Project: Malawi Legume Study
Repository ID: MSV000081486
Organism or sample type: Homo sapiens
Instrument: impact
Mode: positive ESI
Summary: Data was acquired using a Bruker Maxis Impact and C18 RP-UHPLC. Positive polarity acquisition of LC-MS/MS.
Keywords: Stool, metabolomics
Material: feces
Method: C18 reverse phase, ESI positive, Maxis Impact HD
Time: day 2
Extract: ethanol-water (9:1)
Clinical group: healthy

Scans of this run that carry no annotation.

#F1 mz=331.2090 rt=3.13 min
    mz 149.059 abund 9
    mz 150.064 abund 5
    mz 168.052 abund 4
    mz 188.800 abund 4
    mz 306.897 abund 4
    mz 311.127 abund 3
    mz 315.129 abund 6
    mz 321.188 abund 7
    mz 329.191 abund 17
    mz 331.208 abund 100

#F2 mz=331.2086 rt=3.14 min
    mz 149.057 abund 11
    mz 173.118 abund 3
    mz 226.135 abund 4
    mz 246.003 abund 3
    mz 258.769 abund 3
    mz 265.112 abund 3
    mz 302.973 abund 3
    mz 326.853 abund 4
    mz 329.193 abund 14
    mz 331.208 abund 100

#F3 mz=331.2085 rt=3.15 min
    mz 136.930 abund 2
    mz 137.079 abund 2
    mz 149.059 abund 12
    mz 193.127 abund 2
    mz 210.105 abund 3
    mz 265.237 abund 2
    mz 286.083 abund 2
    mz 321.175 abund 2
    mz 329.192 abund 4
    mz 331.210 abund 100

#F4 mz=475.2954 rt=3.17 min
    mz 124.113 abund 9
    mz 130.051 abund 14
    mz 229.156 abund 100
    mz 230.157 abund 21
    mz 244.944 abund 10
    mz 247.147 abund 17
    mz 376.670 abund 9
    mz 382.840 abund 9
    mz 416.343 abund 14
    mz 473.278 abund 12

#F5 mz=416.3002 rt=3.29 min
    mz 85.028 abund 20
    mz 152.103 abund 13
    mz 192.033 abund 10
    mz 208.856 abund 10
    mz 237.029 abund 11
    mz 347.924 abund 14
    mz 360.068 abund 18
    mz 392.991 abund 16
    mz 414.283 abund 25
    mz 416.302 abund 100

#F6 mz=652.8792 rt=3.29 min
    mz 217.000 abund 49
    mz 337.099 abund 100
    mz 339.187 abund 62
    mz 434.921 abund 58
    mz 503.057 abund 51
    mz 514.201 abund 60
    mz 577.280 abund 51
    mz 603.337 abund 68
    mz 644.333 abund 95
    mz 644.861 abund 54

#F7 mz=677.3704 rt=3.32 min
    mz 89.060 abund 17
    mz 414.088 abund 18
    mz 580.384 abund 13
    mz 585.697 abund 13
    mz 674.350 abund 17
    mz 674.709 abund 40
    mz 674.867 abund 27
    mz 675.106 abund 44
    mz 675.375 abund 30
    mz 677.363 abund 100

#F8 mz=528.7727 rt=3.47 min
    mz 126.127 abund 6
    mz 295.109 abund 9
    mz 296.156 abund 4
    mz 351.182 abund 5
    mz 416.354 abund 4
    mz 457.203 abund 5
    mz 457.716 abund 5
    mz 525.292 abund 5
    mz 525.618 abund 6
    mz 528.772 abund 100

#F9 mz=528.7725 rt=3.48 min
    mz 91.037 abund 3
    mz 115.037 abund 3
    mz 133.086 abund 4
    mz 133.098 abund 3
    mz 257.184 abund 3
    mz 416.366 abund 3
    mz 454.253 abund 3
    mz 457.717 abund 3
    mz 525.291 abund 3
    mz 528.773 abund 100

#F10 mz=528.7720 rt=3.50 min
    mz 85.029 abund 3
    mz 89.060 abund 3
    mz 162.135 abund 3
    mz 350.103 abund 3
    mz 417.355 abund 4
    mz 519.768 abund 3
    mz 520.275 abund 4
    mz 520.776 abund 2
    mz 526.324 abund 3
    mz 528.773 abund 100

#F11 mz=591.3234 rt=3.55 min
    mz 89.057 abund 4
    mz 210.111 abund 4
    mz 211.125 abund 4
    mz 343.118 abund 4
    mz 343.166 abund 100
    mz 344.168 abund 21
    mz 345.168 abund 5
    mz 526.129 abund 4
    mz 589.328 abund 5
    mz 591.317 abund 60

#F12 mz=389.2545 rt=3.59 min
    mz 207.134 abund 3
    mz 280.922 abund 3
    mz 292.047 abund 3
    mz 348.682 abund 3
    mz 354.260 abund 3
    mz 354.294 abund 3
    mz 360.020 abund 3
    mz 382.301 abund 3
    mz 387.234 abund 14
    mz 389.251 abund 100

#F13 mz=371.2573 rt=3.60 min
    mz 173.130 abund 27
    mz 211.152 abund 29
    mz 339.701 abund 29
    mz 353.243 abund 91
    mz 353.959 abund 24
    mz 354.256 abund 25
    mz 358.012 abund 26
    mz 360.019 abund 27
    mz 369.350 abund 27
    mz 371.261 abund 100

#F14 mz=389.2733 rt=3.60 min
    mz 183.113 abund 17
    mz 197.130 abund 16
    mz 211.144 abund 14
    mz 217.170 abund 15
    mz 335.239 abund 17
    mz 353.250 abund 93
    mz 354.252 abund 20
    mz 358.011 abund 14
    mz 371.256 abund 100
    mz 387.232 abund 86

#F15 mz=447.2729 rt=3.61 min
    mz 119.086 abund 6
    mz 133.086 abund 6
    mz 136.079 abund 7
    mz 175.019 abund 7
    mz 185.991 abund 6
    mz 310.105 abund 8
    mz 389.249 abund 6
    mz 405.208 abund 8
    mz 445.304 abund 6
    mz 447.271 abund 100

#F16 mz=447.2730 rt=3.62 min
    mz 91.059 abund 11
    mz 124.084 abund 13
    mz 128.068 abund 11
    mz 182.127 abund 10
    mz 261.025 abund 9
    mz 399.080 abund 9
    mz 418.239 abund 11
    mz 430.333 abund 68
    mz 431.338 abund 10
    mz 447.275 abund 100

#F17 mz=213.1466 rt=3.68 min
    mz 120.984 abund 8
    mz 125.988 abund 14
    mz 137.092 abund 9
    mz 143.995 abund 9
    mz 177.129 abund 8
    mz 182.000 abund 10
    mz 191.012 abund 8
    mz 194.085 abund 7
    mz 200.099 abund 9
    mz 213.147 abund 100

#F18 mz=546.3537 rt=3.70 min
    mz 110.071 abund 10
    mz 156.074 abund 9
    mz 211.151 abund 8
    mz 430.311 abund 10
    mz 492.327 abund 8
    mz 510.326 abund 15
    mz 523.130 abund 9
    mz 528.331 abund 17
    mz 542.976 abund 15
    mz 546.358 abund 100

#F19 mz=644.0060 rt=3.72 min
    mz 227.984 abund 7
    mz 231.150 abund 7
    mz 413.946 abund 9
    mz 417.070 abund 8
    mz 418.074 abund 10
    mz 433.275 abund 11
    mz 453.027 abund 11
    mz 641.007 abund 11
    mz 641.368 abund 10
    mz 644.015 abund 100

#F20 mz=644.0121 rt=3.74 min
    mz 223.159 abund 8
    mz 259.954 abund 9
    mz 386.071 abund 8
    mz 431.823 abund 10
    mz 501.313 abund 8
    mz 502.229 abund 9
    mz 563.145 abund 10
    mz 613.454 abund 10
    mz 641.000 abund 12
    mz 644.016 abund 100

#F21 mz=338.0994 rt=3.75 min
    mz 160.113 abund 65
    mz 212.022 abund 86
    mz 216.983 abund 68
    mz 218.159 abund 78
    mz 222.099 abund 97
    mz 223.944 abund 76
    mz 277.137 abund 100
    mz 310.047 abund 89
    mz 316.790 abund 76
    mz 336.149 abund 81

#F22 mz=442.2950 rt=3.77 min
    mz 98.054 abund 9
    mz 145.026 abund 7
    mz 177.057 abund 17
    mz 232.136 abund 8
    mz 294.096 abund 7
    mz 301.103 abund 9
    mz 302.076 abund 8
    mz 353.213 abund 9
    mz 438.126 abund 9
    mz 442.292 abund 100

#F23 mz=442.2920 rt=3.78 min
    mz 137.067 abund 8
    mz 144.082 abund 8
    mz 145.098 abund 7
    mz 174.103 abund 7
    mz 273.223 abund 16
    mz 308.007 abund 6
    mz 309.193 abund 7
    mz 324.140 abund 7
    mz 373.029 abund 9
    mz 442.295 abund 100

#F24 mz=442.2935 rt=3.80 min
    mz 123.118 abund 7
    mz 178.069 abund 8
    mz 345.412 abund 8
    mz 369.984 abund 8
    mz 377.026 abund 9
    mz 404.869 abund 7
    mz 406.279 abund 8
    mz 411.676 abund 7
    mz 428.312 abund 9
    mz 442.297 abund 100

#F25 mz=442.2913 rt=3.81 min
    mz 177.052 abund 10
    mz 183.006 abund 15
    mz 188.078 abund 14
    mz 273.215 abund 13
    mz 301.972 abund 9
    mz 378.178 abund 9
    mz 422.235 abund 10
    mz 428.307 abund 9
    mz 438.152 abund 8
    mz 442.295 abund 100

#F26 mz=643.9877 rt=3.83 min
    mz 219.031 abund 77
    mz 263.052 abund 82
    mz 331.053 abund 82
    mz 332.138 abund 80
    mz 397.262 abund 91
    mz 400.017 abund 77
    mz 469.561 abund 82
    mz 530.169 abund 80
    mz 548.221 abund 84
    mz 641.002 abund 100

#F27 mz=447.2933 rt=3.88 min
    mz 130.984 abund 5
    mz 239.987 abund 4
    mz 314.180 abund 4
    mz 355.100 abund 4
    mz 382.784 abund 4
    mz 384.338 abund 4
    mz 409.033 abund 5
    mz 430.331 abund 10
    mz 444.218 abund 4
    mz 447.293 abund 100

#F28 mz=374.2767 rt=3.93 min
    mz 133.100 abund 7
    mz 135.117 abund 5
    mz 145.103 abund 5
    mz 159.115 abund 6
    mz 171.114 abund 5
    mz 213.167 abund 6
    mz 337.257 abund 6
    mz 355.265 abund 100
    mz 356.267 abund 24
    mz 374.280 abund 8

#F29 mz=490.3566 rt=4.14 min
    mz 161.135 abund 21
    mz 255.210 abund 21
    mz 273.225 abund 30
    mz 383.291 abund 16
    mz 412.322 abund 28
    mz 430.333 abund 77
    mz 431.336 abund 15
    mz 472.357 abund 13
    mz 488.301 abund 13
    mz 490.354 abund 100

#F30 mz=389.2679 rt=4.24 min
    mz 197.132 abund 13
    mz 243.137 abund 20
    mz 307.240 abund 18
    mz 335.237 abund 38
    mz 336.236 abund 13
    mz 353.247 abund 100
    mz 354.250 abund 21
    mz 371.259 abund 59
    mz 372.262 abund 13
    mz 389.266 abund 52

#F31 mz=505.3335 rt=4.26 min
    mz 89.062 abund 5
    mz 124.081 abund 4
    mz 133.083 abund 10
    mz 137.061 abund 4
    mz 177.112 abund 4
    mz 188.110 abund 3
    mz 207.055 abund 4
    mz 237.128 abund 3
    mz 502.934 abund 3
    mz 505.335 abund 100

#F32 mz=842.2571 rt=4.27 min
    mz 80.056 abund 15
    mz 87.043 abund 13
    mz 89.059 abund 65
    mz 124.079 abund 14
    mz 133.085 abund 100
    mz 177.111 abund 25
    mz 199.124 abund 17
    mz 221.141 abund 21
    mz 287.180 abund 24
    mz 839.762 abund 19

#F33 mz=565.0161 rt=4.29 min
    mz 80.054 abund 20
    mz 87.043 abund 18
    mz 89.060 abund 81
    mz 102.066 abund 35
    mz 124.082 abund 43
    mz 133.085 abund 100
    mz 146.093 abund 21
    mz 177.111 abund 43
    mz 199.127 abund 12
    mz 221.139 abund 22

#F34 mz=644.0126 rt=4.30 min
    mz 133.085 abund 54
    mz 144.079 abund 14
    mz 168.108 abund 21
    mz 212.132 abund 19
    mz 251.082 abund 32
    mz 266.089 abund 14
    mz 329.834 abund 22
    mz 615.840 abund 14
    mz 641.012 abund 23
    mz 644.005 abund 100

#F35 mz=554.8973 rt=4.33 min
    mz 89.059 abund 52
    mz 102.067 abund 33
    mz 124.081 abund 41
    mz 133.085 abund 100
    mz 144.077 abund 22
    mz 177.111 abund 53
    mz 188.102 abund 24
    mz 221.138 abund 24
    mz 413.235 abund 20
    mz 529.209 abund 35

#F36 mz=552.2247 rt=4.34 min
    mz 89.058 abund 68
    mz 102.066 abund 54
    mz 124.079 abund 43
    mz 133.085 abund 100
    mz 146.092 abund 29
    mz 177.110 abund 62
    mz 221.136 abund 39
    mz 413.231 abund 44
    mz 511.196 abund 31
    mz 529.211 abund 73

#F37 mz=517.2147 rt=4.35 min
    mz 89.057 abund 11
    mz 102.071 abund 12
    mz 133.082 abund 18
    mz 142.937 abund 100
    mz 165.090 abund 7
    mz 221.133 abund 8
    mz 279.741 abund 10
    mz 293.687 abund 7
    mz 515.144 abund 8
    mz 517.220 abund 32

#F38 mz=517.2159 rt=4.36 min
    mz 87.043 abund 16
    mz 89.058 abund 41
    mz 124.080 abund 21
    mz 133.083 abund 42
    mz 142.937 abund 100
    mz 144.071 abund 15
    mz 155.099 abund 21
    mz 177.109 abund 21
    mz 515.239 abund 16
    mz 517.216 abund 63

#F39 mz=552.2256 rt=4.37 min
    mz 89.059 abund 25
    mz 133.086 abund 18
    mz 177.111 abund 14
    mz 413.231 abund 39
    mz 414.232 abund 17
    mz 431.241 abund 22
    mz 493.185 abund 18
    mz 511.195 abund 25
    mz 529.209 abund 100
    mz 530.209 abund 21

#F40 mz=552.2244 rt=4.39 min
    mz 395.222 abund 11
    mz 413.232 abund 26
    mz 414.233 abund 11
    mz 431.245 abund 13
    mz 449.254 abund 6
    mz 493.184 abund 11
    mz 511.197 abund 26
    mz 512.198 abund 8
    mz 529.210 abund 100
    mz 530.212 abund 31

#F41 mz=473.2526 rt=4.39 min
    mz 149.126 abund 5
    mz 161.129 abund 4
    mz 175.148 abund 4
    mz 195.136 abund 5
    mz 207.139 abund 6
    mz 275.197 abund 10
    mz 357.275 abund 100
    mz 358.277 abund 25
    mz 359.292 abund 5
    mz 375.286 abund 11

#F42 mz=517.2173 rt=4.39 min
    mz 80.055 abund 9
    mz 102.065 abund 12
    mz 133.084 abund 11
    mz 142.937 abund 100
    mz 146.086 abund 7
    mz 155.092 abund 7
    mz 160.944 abund 6
    mz 176.147 abund 6
    mz 499.372 abund 6
    mz 517.217 abund 37

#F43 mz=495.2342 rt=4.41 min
    mz 91.025 abund 10
    mz 120.969 abund 10
    mz 165.050 abund 9
    mz 245.076 abund 11
    mz 301.097 abund 10
    mz 397.269 abund 100
    mz 398.271 abund 36
    mz 399.275 abund 10
    mz 465.251 abund 13
    mz 493.197 abund 11

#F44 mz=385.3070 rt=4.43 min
    mz 85.028 abund 12
    mz 95.077 abund 9
    mz 113.096 abund 19
    mz 119.085 abund 12
    mz 145.104 abund 13
    mz 161.129 abund 9
    mz 187.145 abund 10
    mz 241.194 abund 9
    mz 281.229 abund 9
    mz 385.309 abund 100

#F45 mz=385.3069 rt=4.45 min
    mz 91.056 abund 8
    mz 122.077 abund 8
    mz 185.133 abund 9
    mz 187.151 abund 15
    mz 199.142 abund 11
    mz 214.167 abund 11
    mz 215.182 abund 9
    mz 239.144 abund 8
    mz 304.234 abund 8
    mz 385.309 abund 100

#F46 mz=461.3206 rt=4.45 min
    mz 83.053 abund 14
    mz 102.052 abund 9
    mz 137.089 abund 10
    mz 148.007 abund 9
    mz 277.000 abund 10
    mz 287.203 abund 10
    mz 338.046 abund 9
    mz 409.272 abund 15
    mz 428.669 abund 11
    mz 461.320 abund 100

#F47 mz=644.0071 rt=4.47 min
    mz 103.858 abund 10
    mz 117.087 abund 9
    mz 120.080 abund 9
    mz 175.100 abund 12
    mz 177.114 abund 9
    mz 238.895 abund 11
    mz 351.128 abund 9
    mz 500.283 abund 10
    mz 642.244 abund 12
    mz 644.007 abund 100

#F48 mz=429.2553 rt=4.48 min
    mz 144.101 abund 2
    mz 146.992 abund 2
    mz 175.122 abund 2
    mz 245.046 abund 2
    mz 287.950 abund 2
    mz 333.138 abund 2
    mz 358.230 abund 4
    mz 382.053 abund 2
    mz 427.252 abund 2
    mz 429.259 abund 100

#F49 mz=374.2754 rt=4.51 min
    mz 145.100 abund 5
    mz 199.146 abund 5
    mz 213.164 abund 6
    mz 239.179 abund 7
    mz 245.152 abund 6
    mz 247.168 abund 7
    mz 337.250 abund 6
    mz 355.261 abund 100
    mz 356.265 abund 29
    mz 374.275 abund 20

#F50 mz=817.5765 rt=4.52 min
    mz 213.162 abund 4
    mz 337.250 abund 4
    mz 355.261 abund 100
    mz 356.265 abund 25
    mz 373.271 abund 73
    mz 374.275 abund 19
    mz 391.281 abund 5
    mz 799.565 abund 10
    mz 800.571 abund 5
    mz 817.576 abund 34

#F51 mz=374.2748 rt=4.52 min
    mz 145.100 abund 6
    mz 159.115 abund 6
    mz 199.147 abund 6
    mz 213.162 abund 7
    mz 239.178 abund 10
    mz 245.153 abund 7
    mz 337.251 abund 6
    mz 355.261 abund 100
    mz 356.264 abund 30
    mz 374.274 abund 9

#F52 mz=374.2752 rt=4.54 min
    mz 145.100 abund 6
    mz 159.116 abund 6
    mz 199.147 abund 6
    mz 213.162 abund 7
    mz 239.178 abund 11
    mz 245.152 abund 8
    mz 337.250 abund 6
    mz 355.261 abund 100
    mz 356.264 abund 27
    mz 374.273 abund 9

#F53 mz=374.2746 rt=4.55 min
    mz 145.100 abund 5
    mz 159.116 abund 6
    mz 213.164 abund 6
    mz 239.179 abund 8
    mz 245.151 abund 7
    mz 254.203 abund 7
    mz 337.252 abund 6
    mz 355.262 abund 100
    mz 356.264 abund 34
    mz 374.275 abund 9

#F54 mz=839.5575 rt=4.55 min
    mz 355.260 abund 4
    mz 356.265 abund 4
    mz 427.319 abund 4
    mz 431.225 abund 3
    mz 431.274 abund 100
    mz 432.277 abund 21
    mz 433.285 abund 7
    mz 449.284 abund 7
    mz 837.252 abund 6
    mz 839.562 abund 17

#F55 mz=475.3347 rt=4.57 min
    mz 120.078 abund 13
    mz 210.146 abund 9
    mz 356.265 abund 9
    mz 357.274 abund 21
    mz 431.293 abund 8
    mz 437.775 abund 9
    mz 455.787 abund 8
    mz 465.235 abund 8
    mz 466.257 abund 14
    mz 475.336 abund 100

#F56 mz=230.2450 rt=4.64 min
    mz 98.984 abund 5
    mz 105.032 abund 7
    mz 109.097 abund 4
    mz 159.112 abund 11
    mz 173.059 abund 4
    mz 177.962 abund 5
    mz 180.102 abund 5
    mz 191.019 abund 5
    mz 196.129 abund 6
    mz 230.248 abund 100

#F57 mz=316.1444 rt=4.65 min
    mz 124.076 abund 18
    mz 138.091 abund 7
    mz 149.060 abund 30
    mz 180.102 abund 100
    mz 181.107 abund 8
    mz 222.039 abund 19
    mz 240.051 abund 14
    mz 258.064 abund 8
    mz 270.265 abund 7
    mz 303.172 abund 20

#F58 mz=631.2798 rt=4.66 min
    mz 258.055 abund 12
    mz 347.129 abund 42
    mz 348.134 abund 13
    mz 365.129 abund 22
    mz 400.126 abund 13
    mz 416.166 abund 10
    mz 452.199 abund 15
    mz 506.197 abund 12
    mz 508.218 abund 13
    mz 631.279 abund 100

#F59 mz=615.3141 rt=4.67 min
    mz 202.087 abund 26
    mz 203.084 abund 10
    mz 303.169 abund 18
    mz 313.154 abund 62
    mz 314.153 abund 13
    mz 325.149 abund 41
    mz 413.229 abund 10
    mz 490.239 abund 13
    mz 511.197 abund 10
    mz 615.320 abund 100

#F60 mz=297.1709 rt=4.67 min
    mz 125.085 abund 20
    mz 126.090 abund 41
    mz 131.074 abund 23
    mz 154.076 abund 39
    mz 164.069 abund 11
    mz 166.087 abund 100
    mz 180.105 abund 27
    mz 235.129 abund 12
    mz 285.163 abund 12
    mz 291.171 abund 22

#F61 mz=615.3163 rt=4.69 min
    mz 146.057 abund 22
    mz 202.082 abund 34
    mz 313.151 abund 43
    mz 314.155 abund 19
    mz 325.154 abund 30
    mz 395.229 abund 17
    mz 431.249 abund 20
    mz 511.203 abund 46
    mz 529.210 abund 19
    mz 615.310 abund 100

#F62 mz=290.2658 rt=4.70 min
    mz 86.093 abund 43
    mz 87.100 abund 30
    mz 117.056 abund 37
    mz 162.994 abund 26
    mz 199.916 abund 34
    mz 240.134 abund 36
    mz 242.249 abund 100
    mz 256.947 abund 36
    mz 257.074 abund 41
    mz 274.911 abund 39

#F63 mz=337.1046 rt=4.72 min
    mz 156.078 abund 4
    mz 180.101 abund 14
    mz 181.090 abund 6
    mz 227.946 abund 4
    mz 260.029 abund 7
    mz 287.114 abund 5
    mz 304.181 abund 4
    mz 316.146 abund 10
    mz 330.923 abund 4
    mz 337.105 abund 100

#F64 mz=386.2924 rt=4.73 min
    mz 83.085 abund 8
    mz 85.029 abund 5
    mz 95.084 abund 7
    mz 128.074 abund 4
    mz 180.101 abund 4
    mz 183.175 abund 6
    mz 326.176 abund 4
    mz 327.889 abund 6
    mz 369.013 abund 7
    mz 386.291 abund 100

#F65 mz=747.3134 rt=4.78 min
    mz 128.065 abund 16
    mz 129.059 abund 11
    mz 162.058 abund 14
    mz 243.117 abund 12
    mz 299.145 abund 100
    mz 300.150 abund 19
    mz 461.194 abund 19
    mz 462.195 abund 14
    mz 508.168 abund 10
    mz 585.260 abund 12

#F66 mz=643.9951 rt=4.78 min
    mz 166.080 abund 69
    mz 223.071 abund 89
    mz 225.282 abund 100
    mz 227.982 abund 67
    mz 317.046 abund 78
    mz 342.203 abund 82
    mz 343.239 abund 69
    mz 564.361 abund 69
    mz 622.582 abund 84
    mz 641.663 abund 82

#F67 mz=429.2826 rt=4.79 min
    mz 119.089 abund 9
    mz 131.083 abund 11
    mz 148.002 abund 9
    mz 246.904 abund 10
    mz 262.258 abund 10
    mz 295.121 abund 9
    mz 317.029 abund 10
    mz 331.211 abund 10
    mz 413.313 abund 10
    mz 429.284 abund 100

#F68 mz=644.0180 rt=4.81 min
    mz 150.064 abund 75
    mz 200.071 abund 100
    mz 291.214 abund 94
    mz 295.169 abund 92
    mz 297.100 abund 78
    mz 527.375 abund 97
    mz 548.987 abund 78
    mz 563.372 abund 78
    mz 584.662 abund 78
    mz 641.023 abund 83

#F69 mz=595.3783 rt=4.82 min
    mz 117.090 abund 38
    mz 180.103 abund 73
    mz 205.097 abund 18
    mz 303.171 abund 100
    mz 304.172 abund 28
    mz 383.331 abund 39
    mz 541.337 abund 31
    mz 559.344 abund 24
    mz 593.339 abund 33
    mz 595.383 abund 18

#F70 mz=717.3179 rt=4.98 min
    mz 145.032 abund 11
    mz 271.143 abund 14
    mz 298.147 abund 12
    mz 299.139 abund 100
    mz 431.185 abund 26
    mz 585.268 abund 12
    mz 586.269 abund 15
    mz 623.445 abund 16
    mz 672.030 abund 11
    mz 715.434 abund 11

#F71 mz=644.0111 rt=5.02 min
    mz 80.054 abund 9
    mz 114.965 abund 9
    mz 272.011 abund 9
    mz 353.703 abund 10
    mz 447.080 abund 10
    mz 481.941 abund 11
    mz 579.362 abund 11
    mz 592.026 abund 9
    mz 597.980 abund 9
    mz 644.003 abund 100

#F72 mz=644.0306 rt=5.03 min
    mz 133.085 abund 52
    mz 196.959 abund 52
    mz 199.128 abund 68
    mz 217.144 abund 50
    mz 219.009 abund 100
    mz 316.887 abund 50
    mz 354.681 abund 55
    mz 437.201 abund 82
    mz 438.199 abund 52
    mz 605.682 abund 54

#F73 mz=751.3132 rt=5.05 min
    mz 194.955 abund 9
    mz 259.151 abund 9
    mz 265.073 abund 11
    mz 333.096 abund 9
    mz 437.191 abund 100
    mz 437.242 abund 9
    mz 438.203 abund 37
    mz 545.054 abund 11
    mz 682.496 abund 12
    mz 689.037 abund 10

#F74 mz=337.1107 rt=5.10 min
    mz 119.085 abund 4
    mz 134.014 abund 5
    mz 165.122 abund 5
    mz 193.115 abund 5
    mz 239.068 abund 6
    mz 286.067 abund 7
    mz 316.163 abund 7
    mz 327.172 abund 5
    mz 331.202 abund 6
    mz 337.106 abund 100

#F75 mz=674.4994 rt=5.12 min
    mz 85.004 abund 41
    mz 128.956 abund 38
    mz 177.116 abund 45
    mz 184.075 abund 59
    mz 233.179 abund 38
    mz 254.137 abund 48
    mz 261.161 abund 41
    mz 649.561 abund 51
    mz 672.876 abund 39
    mz 674.503 abund 100

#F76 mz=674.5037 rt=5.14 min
    mz 136.075 abund 66
    mz 276.123 abund 66
    mz 363.211 abund 68
    mz 401.867 abund 64
    mz 545.375 abund 73
    mz 620.601 abund 70
    mz 647.360 abund 70
    mz 654.758 abund 70
    mz 657.467 abund 100
    mz 674.511 abund 80

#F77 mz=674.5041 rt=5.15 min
    mz 86.096 abund 55
    mz 159.096 abund 55
    mz 161.132 abund 65
    mz 184.072 abund 56
    mz 271.139 abund 76
    mz 363.130 abund 55
    mz 558.499 abund 67
    mz 655.935 abund 56
    mz 657.489 abund 100
    mz 674.502 abund 87

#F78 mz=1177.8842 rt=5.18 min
    mz 195.139 abund 2
    mz 339.266 abund 4
    mz 357.279 abund 100
    mz 358.282 abund 27
    mz 359.286 abund 4
    mz 375.289 abund 12
    mz 376.294 abund 4
    mz 785.593 abund 35
    mz 786.596 abund 17
    mz 787.604 abund 6

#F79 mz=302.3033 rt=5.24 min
    mz 106.087 abund 8
    mz 177.017 abund 7
    mz 187.022 abund 7
    mz 191.031 abund 12
    mz 218.175 abund 8
    mz 274.162 abund 12
    mz 284.300 abund 18
    mz 296.056 abund 8
    mz 299.738 abund 8
    mz 302.306 abund 100

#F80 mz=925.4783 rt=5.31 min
    mz 188.925 abund 12
    mz 274.011 abund 11
    mz 407.875 abund 9
    mz 539.983 abund 11
    mz 546.948 abund 11
    mz 635.985 abund 9
    mz 812.212 abund 10
    mz 922.018 abund 14
    mz 923.020 abund 10
    mz 925.475 abund 100

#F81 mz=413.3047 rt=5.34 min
    mz 123.078 abund 12
    mz 131.084 abund 14
    mz 133.066 abund 40
    mz 187.110 abund 10
    mz 213.162 abund 11
    mz 253.196 abund 13
    mz 301.216 abund 11
    mz 395.293 abund 100
    mz 396.295 abund 50
    mz 397.311 abund 16

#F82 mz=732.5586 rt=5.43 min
    mz 174.004 abund 80
    mz 175.133 abund 80
    mz 287.139 abund 71
    mz 291.159 abund 71
    mz 615.631 abund 73
    mz 644.957 abund 69
    mz 698.832 abund 71
    mz 715.519 abund 100
    mz 717.502 abund 78
    mz 732.568 abund 91

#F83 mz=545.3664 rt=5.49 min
    mz 257.042 abund 12
    mz 280.952 abund 9
    mz 325.134 abund 12
    mz 373.157 abund 16
    mz 488.493 abund 10
    mz 510.050 abund 10
    mz 510.535 abund 9
    mz 522.086 abund 11
    mz 527.252 abund 10
    mz 545.367 abund 100

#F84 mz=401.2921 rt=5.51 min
    mz 81.069 abund 11
    mz 194.934 abund 14
    mz 222.945 abund 13
    mz 339.224 abund 14
    mz 345.995 abund 11
    mz 346.997 abund 14
    mz 377.009 abund 17
    mz 383.339 abund 24
    mz 384.302 abund 18
    mz 401.289 abund 100

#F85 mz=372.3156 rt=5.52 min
    mz 85.028 abund 38
    mz 247.930 abund 9
    mz 271.944 abund 11
    mz 285.054 abund 12
    mz 290.965 abund 9
    mz 313.231 abund 9
    mz 322.265 abund 9
    mz 349.015 abund 10
    mz 370.298 abund 40
    mz 372.312 abund 100

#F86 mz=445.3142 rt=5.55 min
    mz 113.071 abund 10
    mz 148.058 abund 14
    mz 169.026 abund 9
    mz 189.088 abund 9
    mz 237.183 abund 11
    mz 238.043 abund 12
    mz 273.005 abund 18
    mz 275.119 abund 9
    mz 419.171 abund 14
    mz 445.315 abund 100

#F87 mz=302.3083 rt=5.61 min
    mz 95.083 abund 5
    mz 191.179 abund 5
    mz 252.269 abund 8
    mz 261.954 abund 5
    mz 282.234 abund 4
    mz 282.281 abund 100
    mz 283.253 abund 4
    mz 283.283 abund 27
    mz 284.294 abund 14
    mz 300.285 abund 5

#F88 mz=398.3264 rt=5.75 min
    mz 85.027 abund 26
    mz 97.066 abund 7
    mz 123.119 abund 11
    mz 155.006 abund 12
    mz 257.174 abund 7
    mz 337.096 abund 8
    mz 337.983 abund 8
    mz 338.099 abund 9
    mz 396.309 abund 22
    mz 398.329 abund 100

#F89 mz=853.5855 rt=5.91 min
    mz 217.900 abund 6
    mz 340.840 abund 5
    mz 402.242 abund 5
    mz 517.175 abund 7
    mz 676.046 abund 7
    mz 746.124 abund 6
    mz 752.865 abund 6
    mz 759.097 abund 6
    mz 841.440 abund 6
    mz 853.593 abund 100

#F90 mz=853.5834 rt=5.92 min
    mz 169.027 abund 4
    mz 183.024 abund 5
    mz 247.067 abund 3
    mz 249.104 abund 4
    mz 290.185 abund 3
    mz 306.065 abund 3
    mz 498.274 abund 4
    mz 518.707 abund 3
    mz 763.290 abund 3
    mz 853.586 abund 100

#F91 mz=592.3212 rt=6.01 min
    mz 180.102 abund 57
    mz 273.159 abund 17
    mz 299.138 abund 19
    mz 301.155 abund 100
    mz 302.157 abund 29
    mz 303.171 abund 41
    mz 343.159 abund 13
    mz 589.312 abund 12
    mz 590.302 abund 15
    mz 592.324 abund 22

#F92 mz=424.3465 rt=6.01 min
    mz 85.025 abund 17
    mz 98.985 abund 7
    mz 144.102 abund 11
    mz 181.163 abund 9
    mz 205.118 abund 7
    mz 232.262 abund 7
    mz 239.127 abund 8
    mz 253.274 abund 7
    mz 337.182 abund 7
    mz 424.346 abund 100

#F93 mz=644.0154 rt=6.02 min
    mz 154.999 abund 9
    mz 207.002 abund 20
    mz 225.029 abund 9
    mz 227.126 abund 10
    mz 281.040 abund 15
    mz 317.071 abund 23
    mz 465.347 abund 11
    mz 641.051 abund 10
    mz 641.366 abund 13
    mz 644.016 abund 100

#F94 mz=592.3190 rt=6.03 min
    mz 180.104 abund 46
    mz 213.140 abund 6
    mz 287.139 abund 8
    mz 299.140 abund 18
    mz 301.155 abund 100
    mz 302.157 abund 12
    mz 303.174 abund 39
    mz 304.173 abund 12
    mz 466.240 abund 7
    mz 592.322 abund 11

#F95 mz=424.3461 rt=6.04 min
    mz 85.028 abund 15
    mz 121.992 abund 5
    mz 129.100 abund 6
    mz 144.098 abund 8
    mz 209.077 abund 5
    mz 269.164 abund 5
    mz 309.179 abund 5
    mz 376.930 abund 6
    mz 420.067 abund 6
    mz 424.344 abund 100

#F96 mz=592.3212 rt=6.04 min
    mz 180.103 abund 39
    mz 273.154 abund 6
    mz 299.138 abund 12
    mz 301.106 abund 6
    mz 301.155 abund 100
    mz 303.172 abund 34
    mz 304.177 abund 10
    mz 343.167 abund 9
    mz 466.236 abund 16
    mz 592.324 abund 7

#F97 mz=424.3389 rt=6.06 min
    mz 85.031 abund 6
    mz 125.093 abund 5
    mz 252.273 abund 5
    mz 253.109 abund 6
    mz 261.917 abund 6
    mz 376.292 abund 5
    mz 394.059 abund 5
    mz 396.916 abund 6
    mz 422.791 abund 5
    mz 424.343 abund 100

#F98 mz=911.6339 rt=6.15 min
    mz 104.108 abund 20
    mz 261.928 abund 7
    mz 297.119 abund 9
    mz 354.792 abund 8
    mz 409.069 abund 8
    mz 552.206 abund 8
    mz 628.990 abund 12
    mz 844.591 abund 9
    mz 908.683 abund 9
    mz 911.632 abund 100

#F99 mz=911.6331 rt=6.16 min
    mz 104.105 abund 7
    mz 140.068 abund 7
    mz 146.982 abund 7
    mz 200.030 abund 7
    mz 265.994 abund 9
    mz 272.087 abund 10
    mz 380.664 abund 8
    mz 694.889 abund 7
    mz 869.325 abund 8
    mz 911.626 abund 100

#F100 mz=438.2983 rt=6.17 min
    mz 155.006 abund 17
    mz 196.952 abund 9
    mz 266.256 abund 8
    mz 266.283 abund 20
    mz 267.285 abund 22
    mz 284.297 abund 22
    mz 299.258 abund 14
    mz 395.246 abund 12
    mz 420.289 abund 11
    mz 438.301 abund 100
